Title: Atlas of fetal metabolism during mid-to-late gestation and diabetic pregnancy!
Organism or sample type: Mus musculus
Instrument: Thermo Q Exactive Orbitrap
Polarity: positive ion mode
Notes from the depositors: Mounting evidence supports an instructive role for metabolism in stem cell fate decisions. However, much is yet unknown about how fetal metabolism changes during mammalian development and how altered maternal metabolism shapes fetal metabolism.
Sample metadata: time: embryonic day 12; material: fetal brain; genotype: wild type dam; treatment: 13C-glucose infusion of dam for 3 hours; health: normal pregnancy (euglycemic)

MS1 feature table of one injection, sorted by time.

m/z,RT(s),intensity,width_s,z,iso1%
366.079,543,2.9e4,16,-,-
459.900,543,2.9e4,16,-,-
132.102,543,2.8e4,291,-,-
112.051,543,2.7e4,29,-,-
190.118,543,2.0e4,19,-,-
706.652,543,1.7e4,23,-,-
104.059,543,1.5e4,113,-,-
89.071,543,1.4e4,155,-,-
104.099,543,1.3e4,54,-,-
173.136,543,1.1e4,141,-,-
383.114,546,2.0e5,16,1,14
122.081,546,8.9e4,134,-,-
309.093,546,8.9e4,64,1,21
219.026,546,8.2e4,22,-,-
184.005,546,7.7e4,19,-,-
618.071,546,7.6e4,41,-,-
279.046,546,7.1e4,13,-,-
618.197,546,6.4e4,38,-,-
228.122,546,4.9e4,106,-,-
469.048,546,4.0e4,22,-,-
545.042,546,3.3e4,16,-,-
333.085,546,3.2e4,81,-,-
358.874,546,3.2e4,19,-,-
184.040,546,3.1e4,25,-,-
152.070,546,3.0e4,19,-,-
265.138,546,3.0e4,16,-,-
279.685,546,2.8e4,26,-,-
562.153,546,2.3e4,13,-,-
262.091,546,2.2e4,22,-,-
218.124,546,2.1e4,19,-,-
339.139,546,1.9e4,26,-,-
346.039,546,1.9e4,29,-,-
193.987,546,1.7e4,32,-,-
284.133,546,1.5e4,26,-,-
436.864,546,1.4e4,13,-,-
276.072,546,1.3e4,19,-,-
394.188,546,1.2e4,144,-,-
93.065,546,1.1e4,16,-,-
468.242,546,9.9e3,25,-,-
114.055,546,9.3e3,29,-,-
99.055,546,9.1e3,29,-,-
190.107,549,2.1e5,359,-,-
212.126,549,1.9e5,26,-,-
227.222,549,1.4e5,38,1,14
243.025,549,8.9e4,26,1,25
278.062,549,8.5e4,29,1,28
198.076,549,8.3e4,19,-,-
282.099,549,6.1e4,32,-,-
617.821,549,5.4e4,45,2,100
256.927,549,5.0e4,22,-,-
706.081,549,4.7e4,23,-,-
293.144,549,4.5e4,19,-,-
266.049,549,4.3e4,16,-,-
215.102,549,4.0e4,26,-,-
288.031,549,4.0e4,16,-,-
706.224,549,3.8e4,38,-,-
278.909,549,3.6e4,23,-,-
414.882,549,3.4e4,19,-,-
380.110,549,3.3e4,13,-,-
336.892,549,3.2e4,16,-,-
283.076,549,3.0e4,26,-,-
261.119,549,2.8e4,51,-,-
706.366,549,2.5e4,51,-,-
353.919,549,2.4e4,16,-,-
617.696,549,2.4e4,35,-,-
309.075,549,2.1e4,13,-,-
618.573,549,1.9e4,45,-,-
246.036,549,1.8e4,19,-,-
338.901,549,1.5e4,19,-,-
166.097,549,1.5e4,113,-,-
398.992,549,1.4e4,13,-,-
166.086,549,1.2e4,145,-,-
273.953,549,1.2e4,13,-,-
143.106,549,1.1e4,64,-,-
261.036,552,1.7e5,19,1,26
310.112,552,1.1e5,16,-,-
204.061,552,8.7e4,16,-,-
283.018,552,7.7e4,23,1,27
247.103,552,7.6e4,16,-,-
273.036,552,6.9e4,22,1,32
500.021,552,6.6e4,22,1,26
264.046,552,4.8e4,23,-,-
311.115,552,4.5e4,16,-,-
312.119,552,4.3e4,16,-,-
192.987,552,3.9e4,13,-,-
176.961,552,3.9e4,35,-,-
240.924,552,3.5e4,29,-,-
316.132,552,2.8e4,19,-,-
313.122,552,2.5e4,16,-,-
235.079,552,2.3e4,51,-,-
281.072,552,2.1e4,19,-,-
156.023,552,2.1e4,32,-,-
267.056,552,2.0e4,16,-,-
286.028,552,1.7e4,16,-,-
198.943,552,1.7e4,26,-,-
706.510,552,1.6e4,45,-,-
104.043,552,1.2e4,54,-,-
150.058,552,1.1e4,71,-,-
171.005,555,1.3e5,19,1,12
408.105,555,5.7e4,19,-,-
